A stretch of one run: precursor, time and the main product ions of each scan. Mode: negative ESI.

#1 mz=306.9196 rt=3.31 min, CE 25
[78.0929, 20]  [102.9557, 100]  [112.9839, 29]  [238.8797, 22]

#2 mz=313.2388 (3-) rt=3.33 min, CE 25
[75.0066, 100]  [91.5458, 26]  [97.4788, 54]  [98.1105, 31]  [114.9348, 42]  [176.9096, 37]  [180.2372, 31]  [244.8976, 33]  [255.2311, 29]  [313.2386, 94]  [465.3614, 26]  [557.0349, 28]  [575.6260, 43]  [575.7173, 68]

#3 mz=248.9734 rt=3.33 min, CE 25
[112.9844, 1]  [248.9731, 100]

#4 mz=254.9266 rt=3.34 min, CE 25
[78.9571, 10]  [112.9847, 7]  [117.9270, 7]  [165.1055, 8]  [186.9397, 100]  [235.8215, 7]

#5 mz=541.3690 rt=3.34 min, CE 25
[97.9812, 24]  [105.0302, 21]  [116.9552, 21]  [172.1063, 23]  [277.1230, 100]  [281.2491, 98]  [341.8190, 28]  [519.4550, 27]

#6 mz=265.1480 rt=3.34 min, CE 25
[97.4766, 13]  [99.8845, 12]  [145.4279, 12]  [169.6151, 12]  [223.0846, 12]  [265.1469, 100]

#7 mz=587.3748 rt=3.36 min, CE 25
[176.8658, 84]  [212.9730, 75]  [237.7445, 83]  [294.1819, 92]  [496.7732, 100]  [545.8202, 95]

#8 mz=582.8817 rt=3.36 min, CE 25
[77.6758, 59]  [86.6092, 52]  [90.5083, 52]  [97.4777, 100]  [137.8781, 48]  [174.9551, 64]  [242.9437, 78]

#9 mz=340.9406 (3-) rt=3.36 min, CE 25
[97.4808, 24]  [100.9317, 31]  [115.9196, 57]  [116.4555, 24]  [158.9749, 92]  [185.3773, 25]  [186.6863, 24]  [222.8414, 100]  [227.0946, 25]  [248.2790, 23]  [297.2437, 72]  [731.8776, 28]  [837.2120, 29]

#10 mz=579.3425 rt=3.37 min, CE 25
[83.1640, 46]  [97.4773, 100]  [104.5684, 38]  [105.1046, 40]  [184.5879, 40]  [186.4425, 37]  [277.1241, 52]  [335.4120, 51]

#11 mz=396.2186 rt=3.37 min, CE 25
[80.0097, 9]  [134.9928, 9]  [209.8589, 7]  [396.2176, 100]

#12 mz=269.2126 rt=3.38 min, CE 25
[90.9524, 9]  [95.0675, 10]  [109.9962, 11]  [117.8769, 11]  [200.8791, 11]  [225.2213, 12]  [269.2122, 100]

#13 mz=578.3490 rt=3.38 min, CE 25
[153.0304, 86]  [166.0374, 83]  [203.2328, 88]  [305.9712, 100]  [465.5534, 91]

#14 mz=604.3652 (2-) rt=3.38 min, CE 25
[97.4787, 100]  [101.0287, 68]  [121.1077, 55]  [131.0372, 61]  [135.8397, 63]  [169.3065, 68]  [253.8890, 67]  [353.4137, 62]  [448.1807, 70]  [452.8773, 66]  [480.0988, 64]  [676.2991, 72]  [1182.6156, 68]

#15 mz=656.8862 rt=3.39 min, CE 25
[97.4757, 28]  [111.1672, 23]  [112.9841, 53]  [142.7020, 26]  [148.6783, 28]  [184.5056, 28]  [192.4696, 25]  [248.9600, 34]  [343.6211, 26]  [575.4518, 100]

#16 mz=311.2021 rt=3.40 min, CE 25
[88.8680, 6]  [145.8763, 6]  [146.9601, 11]  [174.9553, 100]  [311.1988, 43]

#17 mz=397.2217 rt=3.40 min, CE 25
[83.9617, 7]  [143.8687, 6]  [146.9224, 24]  [192.9285, 26]  [247.0062, 7]  [249.1904, 6]  [310.7074, 7]  [372.1271, 8]  [397.2210, 100]

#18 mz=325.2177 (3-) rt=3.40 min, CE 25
[80.5871, 10]  [97.4784, 19]  [121.7363, 11]  [208.6298, 14]  [325.2183, 100]  [378.8430, 14]

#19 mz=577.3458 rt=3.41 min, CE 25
[120.1592, 61]  [277.1217, 100]  [319.3295, 81]  [539.7875, 70]

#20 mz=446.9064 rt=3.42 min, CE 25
[82.6271, 13]  [85.3551, 14]  [97.4768, 28]  [123.3113, 13]  [174.9556, 100]  [195.3635, 16]  [231.1674, 14]  [242.9433, 26]  [254.3893, 13]

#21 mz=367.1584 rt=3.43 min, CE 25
[116.9275, 66]  [123.0204, 29]  [130.0651, 27]  [267.0423, 30]  [305.2686, 25]  [311.9276, 27]  [367.1583, 100]

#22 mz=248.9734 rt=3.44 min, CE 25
[112.9843, 1]  [248.9731, 100]

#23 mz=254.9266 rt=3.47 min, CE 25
[78.9571, 16]  [186.9395, 100]

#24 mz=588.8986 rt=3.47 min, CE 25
[112.9844, 100]  [192.9112, 40]  [248.9613, 50]  [269.0299, 40]  [289.9981, 46]  [325.0691, 44]  [337.9135, 40]  [572.1492, 42]

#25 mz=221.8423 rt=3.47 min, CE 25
[97.1178, 11]  [154.0618, 15]  [221.8422, 100]

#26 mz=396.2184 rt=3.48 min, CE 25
[80.0978, 1]  [157.0643, 2]  [291.2538, 2]  [396.2182, 100]

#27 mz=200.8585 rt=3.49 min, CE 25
[75.0067, 8]  [83.0485, 6]  [87.0873, 8]  [99.9241, 20]  [139.1122, 23]  [157.0863, 10]  [158.8932, 7]  [183.1017, 9]  [200.8591, 100]

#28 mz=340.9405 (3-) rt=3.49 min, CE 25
[96.7858, 24]  [97.4783, 30]  [115.9190, 38]  [158.9747, 58]  [199.1144, 20]  [199.4931, 22]  [218.9279, 25]  [222.8409, 93]  [297.2432, 100]  [575.6079, 27]  [575.6917, 82]  [639.6326, 25]

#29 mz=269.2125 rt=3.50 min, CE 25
[81.5000, 9]  [85.1872, 10]  [88.3025, 10]  [97.4791, 16]  [130.6219, 8]  [150.5115, 8]  [152.4663, 8]  [186.9874, 8]  [206.2702, 9]  [269.2126, 100]

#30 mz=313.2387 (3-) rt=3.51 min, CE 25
[75.0066, 100]  [92.3739, 25]  [95.7542, 24]  [114.9350, 35]  [142.8366, 24]  [148.0635, 26]  [171.3249, 24]  [226.3478, 26]  [244.8972, 59]  [248.1239, 26]  [313.2389, 75]  [355.9807, 27]  [698.9896, 27]  [790.0187, 27]

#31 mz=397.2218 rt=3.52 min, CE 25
[90.9319, 8]  [97.1308, 7]  [130.9680, 7]  [146.9224, 20]  [192.9293, 22]  [302.7738, 8]  [397.2215, 100]

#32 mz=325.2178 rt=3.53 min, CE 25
[88.3526, 16]  [92.8328, 12]  [96.7393, 14]  [97.4772, 30]  [101.3854, 13]  [128.6655, 12]  [148.7822, 14]  [173.6016, 14]  [209.8986, 15]  [325.2174, 100]

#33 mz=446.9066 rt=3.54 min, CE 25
[97.4789, 20]  [133.1857, 16]  [165.0920, 17]  [174.9553, 100]  [232.3954, 16]  [242.9430, 47]

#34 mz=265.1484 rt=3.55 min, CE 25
[80.6439, 13]  [97.4754, 13]  [97.4807, 21]  [101.3596, 13]  [130.9984, 12]  [148.6099, 12]  [160.5409, 11]  [265.1483, 100]

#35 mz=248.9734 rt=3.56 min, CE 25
[112.9844, 1]  [248.9731, 100]

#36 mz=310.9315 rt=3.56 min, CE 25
[146.9598, 13]  [174.9552, 100]  [279.9665, 6]

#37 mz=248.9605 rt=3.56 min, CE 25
[112.9844, 100]

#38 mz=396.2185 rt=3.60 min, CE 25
[191.9464, 18]  [219.7990, 14]  [267.9026, 14]  [313.1743, 13]  [396.2166, 100]

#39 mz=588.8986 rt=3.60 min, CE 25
[95.0671, 37]  [105.1234, 35]  [109.9303, 36]  [112.9845, 100]  [197.0078, 49]  [213.9955, 43]  [248.9597, 42]  [342.9597, 48]  [426.6616, 48]  [449.3711, 41]

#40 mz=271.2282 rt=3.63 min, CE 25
[95.4459, 14]  [97.4765, 29]  [138.6813, 16]  [180.5451, 15]  [202.4980, 16]  [253.1820, 19]  [271.2281, 100]

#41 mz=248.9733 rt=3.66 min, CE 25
[112.9843, 1]  [248.9731, 100]

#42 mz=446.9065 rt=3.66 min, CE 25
[97.4783, 59]  [120.9523, 12]  [123.8184, 13]  [174.9551, 100]  [242.9438, 31]  [294.4933, 15]

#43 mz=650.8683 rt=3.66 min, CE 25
[100.0210, 40]  [174.9553, 100]  [242.9427, 97]  [353.2530, 51]  [407.1875, 43]  [537.7841, 43]

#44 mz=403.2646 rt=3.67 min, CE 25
[154.9343, 15]  [266.9429, 16]  [309.0500, 15]  [386.0695, 14]  [403.2646, 100]

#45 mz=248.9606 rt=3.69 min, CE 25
[112.9844, 100]

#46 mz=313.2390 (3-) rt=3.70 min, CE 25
[75.0065, 100]  [97.4778, 67]  [128.0871, 30]  [198.9597, 32]  [244.8968, 76]  [255.2343, 26]  [313.2382, 98]  [348.8892, 28]  [504.6799, 28]  [602.2123, 32]

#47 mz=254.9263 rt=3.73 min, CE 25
[78.9569, 12]  [164.9396, 11]  [186.9406, 100]  [254.9245, 12]

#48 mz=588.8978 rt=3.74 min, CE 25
[112.9842, 100]  [189.1529, 35]  [192.8770, 33]  [270.3391, 42]  [286.0797, 31]

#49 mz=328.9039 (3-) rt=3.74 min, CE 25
[77.9442, 42]  [91.7060, 35]  [97.4770, 47]  [99.5035, 35]  [105.3391, 35]  [146.9224, 100]  [192.9279, 87]  [260.8847, 36]  [365.9236, 35]  [374.5490, 36]  [401.0321, 42]  [810.0256, 41]  [892.9191, 40]  [894.1016, 37]

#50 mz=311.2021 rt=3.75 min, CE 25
[146.9603, 14]  [149.0963, 16]  [174.9554, 100]  [207.9183, 9]

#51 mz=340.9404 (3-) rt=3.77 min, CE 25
[88.0434, 20]  [92.3939, 22]  [97.4781, 38]  [115.9192, 30]  [121.6655, 22]  [143.4032, 21]  [158.9749, 40]  [182.7984, 25]  [222.8405, 100]  [265.5153, 26]  [287.5514, 21]  [297.2441, 91]  [405.1433, 26]  [565.2300, 25]

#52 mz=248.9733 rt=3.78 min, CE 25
[112.9843, 1]  [248.9731, 100]

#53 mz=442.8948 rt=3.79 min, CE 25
[102.9551, 100]  [258.7575, 44]  [275.2842, 40]  [291.1140, 47]  [397.2101, 45]  [429.7558, 39]

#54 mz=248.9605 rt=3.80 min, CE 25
[112.9844, 100]

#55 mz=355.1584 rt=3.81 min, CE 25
[99.9240, 8]  [112.0249, 3]  [115.9195, 5]  [116.9272, 29]  [150.9475, 3]  [355.1582, 100]

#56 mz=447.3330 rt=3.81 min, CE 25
[89.0860, 11]  [95.3516, 13]  [97.4769, 31]  [110.5858, 11]  [111.2673, 10]  [133.3922, 14]  [174.9552, 100]  [242.9429, 36]

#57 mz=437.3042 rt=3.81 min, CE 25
[81.5482, 69]  [97.4767, 100]  [164.9273, 69]  [174.9545, 59]  [232.9164, 78]

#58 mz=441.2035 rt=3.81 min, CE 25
[129.8728, 17]  [174.9549, 48]  [304.9133, 47]  [441.2014, 100]

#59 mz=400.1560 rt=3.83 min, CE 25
[99.9239, 96]  [100.9323, 24]  [114.1334, 20]  [115.9192, 72]  [116.9265, 32]  [121.1188, 22]  [142.9046, 23]  [144.9223, 50]  [355.1583, 100]  [358.2336, 24]

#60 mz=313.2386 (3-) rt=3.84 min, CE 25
[75.0068, 50]  [97.4770, 51]  [114.9348, 38]  [147.8669, 23]  [233.5192, 26]  [244.8958, 51]  [281.2322, 23]  [313.2375, 100]  [329.5690, 23]  [427.2718, 27]  [683.6079, 29]

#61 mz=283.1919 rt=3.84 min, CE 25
[283.1665, 68]  [283.1933, 100]  [283.2234, 38]  [283.2639, 78]

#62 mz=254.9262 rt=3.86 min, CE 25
[78.9572, 17]  [186.9401, 100]  [216.2674, 7]

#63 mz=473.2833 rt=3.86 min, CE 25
[97.4782, 9]  [129.2939, 5]  [130.5686, 5]  [300.7753, 5]  [311.5251, 6]  [473.2820, 100]

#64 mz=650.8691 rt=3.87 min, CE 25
[88.9613, 24]  [99.0172, 20]  [124.9525, 19]  [174.9557, 95]  [242.9443, 100]  [244.8312, 22]  [310.9323, 47]  [474.9052, 24]

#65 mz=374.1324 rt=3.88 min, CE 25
[85.1204, 2]  [96.0744, 2]  [99.9239, 8]  [115.9194, 4]  [118.8986, 14]  [134.8932, 3]  [135.9014, 8]  [338.1550, 34]  [354.0263, 2]  [374.1320, 100]

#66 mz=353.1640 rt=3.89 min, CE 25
[89.9157, 6]  [97.9294, 15]  [98.9373, 10]  [114.9328, 38]  [146.9370, 8]  [148.8730, 6]  [218.8684, 8]  [224.8463, 6]  [309.1763, 9]  [322.7657, 7]  [353.1640, 100]

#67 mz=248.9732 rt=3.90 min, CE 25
[112.9843, 2]  [248.9731, 100]

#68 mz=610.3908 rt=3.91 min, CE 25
[87.9824, 9]  [275.7906, 12]  [303.7216, 10]  [355.1598, 100]  [497.3224, 13]

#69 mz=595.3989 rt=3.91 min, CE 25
[178.0975, 10]  [274.3174, 9]  [338.1560, 27]  [339.1582, 51]  [361.2420, 9]  [436.3663, 11]  [595.3996, 100]

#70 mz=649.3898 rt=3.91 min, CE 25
[113.9240, 13]  [114.0368, 29]  [155.0816, 30]  [174.0541, 17]  [191.1009, 14]  [197.9306, 12]  [229.1337, 28]  [255.1136, 100]  [454.8502, 14]  [486.2785, 16]  [571.4112, 45]  [583.5445, 15]

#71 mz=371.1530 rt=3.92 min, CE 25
[78.9984, 4]  [100.9319, 5]  [115.9192, 20]  [116.9269, 4]  [339.1636, 26]  [371.1530, 100]

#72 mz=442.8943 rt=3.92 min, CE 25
[91.8061, 31]  [97.4768, 34]  [102.9550, 100]  [145.6881, 27]  [202.9501, 28]

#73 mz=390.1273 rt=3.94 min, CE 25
[116.9271, 32]  [134.8936, 40]  [192.8922, 33]  [238.1485, 31]  [355.1579, 100]

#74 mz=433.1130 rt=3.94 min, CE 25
[86.0525, 17]  [189.8224, 17]  [219.8670, 23]  [401.1229, 100]

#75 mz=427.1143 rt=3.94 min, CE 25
[85.1139, 39]  [209.1983, 45]  [395.1246, 100]  [421.5069, 51]

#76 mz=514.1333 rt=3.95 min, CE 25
[95.0940, 100]  [111.0061, 79]  [313.2162, 80]  [337.8066, 70]

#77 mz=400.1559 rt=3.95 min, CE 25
[93.8668, 6]  [99.9245, 71]  [100.9326, 33]  [115.9195, 65]  [116.9271, 19]  [128.9125, 6]  [143.9314, 8]  [144.9231, 36]  [170.0348, 7]  [355.1581, 100]

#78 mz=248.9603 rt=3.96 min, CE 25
[112.9843, 100]

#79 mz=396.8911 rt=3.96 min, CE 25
[77.9927, 10]  [90.9319, 18]  [146.9222, 100]  [192.9278, 75]

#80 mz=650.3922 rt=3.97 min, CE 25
[82.9916, 39]  [138.8497, 61]  [148.8107, 51]  [194.0154, 41]  [242.9451, 69]  [255.1134, 52]  [256.1176, 100]  [572.4172, 59]

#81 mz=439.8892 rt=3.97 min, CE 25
[97.4758, 48]  [235.9251, 100]  [291.6150, 48]

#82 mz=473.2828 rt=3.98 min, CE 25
[97.4779, 23]  [122.2330, 6]  [204.3868, 6]  [213.2511, 8]  [330.8684, 6]  [473.2825, 100]

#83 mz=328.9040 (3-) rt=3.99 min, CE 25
[87.8094, 15]  [90.9316, 40]  [96.1753, 14]  [97.4786, 26]  [98.2265, 14]  [102.9318, 24]  [120.9489, 15]  [146.9218, 100]  [148.9385, 18]  [151.2895, 14]  [176.2855, 16]  [192.9285, 79]  [293.3664, 14]  [309.9252, 22]

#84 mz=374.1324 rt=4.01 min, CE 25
[93.9601, 6]  [99.9238, 7]  [280.6969, 6]  [338.1557, 35]  [366.1997, 6]  [374.1324, 100]

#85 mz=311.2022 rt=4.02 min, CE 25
[76.0408, 4]  [146.9600, 9]  [149.0962, 8]  [174.9552, 100]  [311.1989, 53]

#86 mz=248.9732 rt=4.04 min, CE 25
[112.9842, 1]  [248.9731, 100]

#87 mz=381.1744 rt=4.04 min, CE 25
[99.9245, 11]  [100.9322, 3]  [115.9196, 7]  [116.9273, 33]  [132.8725, 1]  [144.0209, 1]  [231.2298, 1]  [244.8989, 2]  [264.7745, 1]  [293.8868, 1]  [337.1850, 3]  [363.1580, 2]  [369.1742, 3]  [381.1738, 100]

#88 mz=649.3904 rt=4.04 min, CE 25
[139.8428, 26]  [255.1143, 100]  [261.0638, 24]  [433.8455, 25]

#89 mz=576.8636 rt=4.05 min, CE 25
[97.4791, 42]  [107.0300, 29]  [132.2839, 28]  [164.5838, 26]  [190.6842, 36]  [209.1234, 29]  [304.9152, 100]

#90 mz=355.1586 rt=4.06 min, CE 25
[99.9245, 7]  [115.9195, 6]  [116.9272, 31]  [343.1581, 5]  [355.1584, 100]

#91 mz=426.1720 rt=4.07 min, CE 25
[99.9245, 72]  [100.9318, 33]  [115.9193, 64]  [144.9224, 30]  [381.1740, 100]

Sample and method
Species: Homo sapiens
Acquired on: Thermo Q Exactive Orbitrap
Preparation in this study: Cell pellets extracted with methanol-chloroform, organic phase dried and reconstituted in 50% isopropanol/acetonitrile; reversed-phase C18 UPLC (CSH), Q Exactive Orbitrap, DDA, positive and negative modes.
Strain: RCC4
Genotype: STBD1 knockdown (shSTBD1)
Extract: methanol-chloroform lipid extraction
Method: negative ion mode
Material: renal cancer cells
Medium: DMEM with 10% fetal bovine serum
Project: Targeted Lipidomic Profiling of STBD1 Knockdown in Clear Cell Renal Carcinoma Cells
